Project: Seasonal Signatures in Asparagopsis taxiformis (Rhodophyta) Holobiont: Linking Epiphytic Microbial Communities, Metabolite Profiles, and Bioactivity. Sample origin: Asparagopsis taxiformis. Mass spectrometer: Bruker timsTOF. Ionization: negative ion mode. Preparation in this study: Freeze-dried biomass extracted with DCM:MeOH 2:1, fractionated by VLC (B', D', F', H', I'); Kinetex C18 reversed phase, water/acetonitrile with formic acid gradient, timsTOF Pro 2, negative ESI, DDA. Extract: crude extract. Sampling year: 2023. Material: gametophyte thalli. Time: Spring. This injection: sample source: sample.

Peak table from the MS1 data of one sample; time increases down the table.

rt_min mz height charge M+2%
1.32 531.630 2.0e3 - -
1.55 122.941 2.9e3 - -
1.55 164.909 1.5e3 - -
1.58 124.938 2.2e3 - -
1.62 148.962 1.5e3 - -
1.64 255.234 1.3e3 - -
1.66 446.641 2.0e3 - -
1.66 448.640 1.2e3 - -
1.74 448.640 1.2e3 - -
1.81 280.906 1.7e3 - -
1.84 140.966 1.4e3 - -
1.98 255.233 1.4e3 - -
2.00 100.973 2.1e3 - -
2.02 216.834 1.6e3 - -
2.10 180.827 1.9e3 - -
2.12 116.951 1.4e3 - -
2.14 202.868 2.0e3 - -
2.15 184.823 1.9e3 - -
2.17 264.926 1.1e3 - -
2.22 248.756 1.8e3 - -
2.22 128.894 1.6e3 - -
2.22 162.841 1.5e3 - -
2.22 206.939 1.5e3 - -
2.27 204.865 3.0e3 - -
2.31 148.947 2.7e3 - -
2.31 254.750 2.0e3 - -
2.31 158.845 2.0e3 - -
2.33 116.951 1.6e3 - -
2.36 326.726 2.8e3 - -
2.36 206.863 1.8e3 - -
2.36 176.937 1.4e3 - -
2.43 330.722 1.8e3 - -
2.48 346.878 1.5e3 - -
2.65 202.028 1.3e3 - -
2.69 206.941 1.3e3 - -
2.70 264.926 1.4e3 - -
2.70 312.903 1.2e3 - -
2.74 140.966 1.2e3 - -
2.74 188.906 1.2e3 - -
2.75 262.908 1.3e3 - -
2.77 116.951 1.5e3 - -
2.81 176.937 1.4e3 - -
2.87 170.845 1.2e3 - -
2.89 280.905 1.1e3 - -
2.89 140.966 1.1e3 - -
2.96 264.927 1.3e3 - -
3.05 176.936 1.3e3 - -
3.06 194.906 1.3e3 - -
3.06 235.905 1.2e3 - -
3.27 308.884 1.2e3 - -
3.29 248.815 2.3e3 - -
3.35 350.870 1.4e3 - -
3.41 250.813 1.5e3 - -
3.44 100.973 1.5e3 - -
3.46 204.914 1.3e3 - -
3.47 246.930 2.3e3 - -
3.47 194.906 1.3e3 - -
3.49 162.960 1.1e3 - -
3.56 116.951 1.7e3 - -
3.63 198.870 1.4e3 - -
3.70 204.914 1.2e3 - -
3.75 138.937 1.6e3 - -
3.80 312.905 1.4e3 - -
3.94 291.897 1.5e3 - -
3.94 364.875 1.1e3 - -
3.99 274.821 1.6e3 - -
4.01 434.845 2.6e3 - -
4.01 156.944 2.1e3 - -
4.06 372.824 2.4e3 - -
4.07 300.896 1.2e3 - -
4.11 194.906 1.7e3 - -
4.11 264.926 1.3e3 - -
4.11 361.867 1.2e3 - -
4.13 364.875 1.5e3 - -
4.14 306.898 2.1e3 - -
4.16 262.908 1.6e3 - -
4.18 118.891 2.3e3 - -
4.26 100.973 1.2e3 - -
4.33 182.989 1.0e3 - -
4.45 500.816 2.0e3 - -
4.50 224.878 1.3e3 - -
4.52 510.587 1.5e3 - -
4.54 508.589 1.4e3 - -
4.61 118.891 1.8e3 - -
4.62 204.971 1.6e3 - -
4.64 116.951 1.6e3 - -
4.64 264.926 1.3e3 - -
4.66 194.906 1.6e3 - -
4.69 304.932 2.2e3 - -
4.71 291.896 1.4e3 - -
4.71 144.965 1.4e3 - -
4.73 250.754 1.3e3 - -
4.76 179.035 2.3e3 - -
4.85 286.886 1.6e3 - -
4.88 270.943 1.3e3 - -
4.90 410.855 1.7e3 - -
4.92 136.878 1.2e3 - -
4.95 344.879 1.0e3 - -
4.97 430.828 2.6e3 - -
4.97 166.958 1.4e3 - -
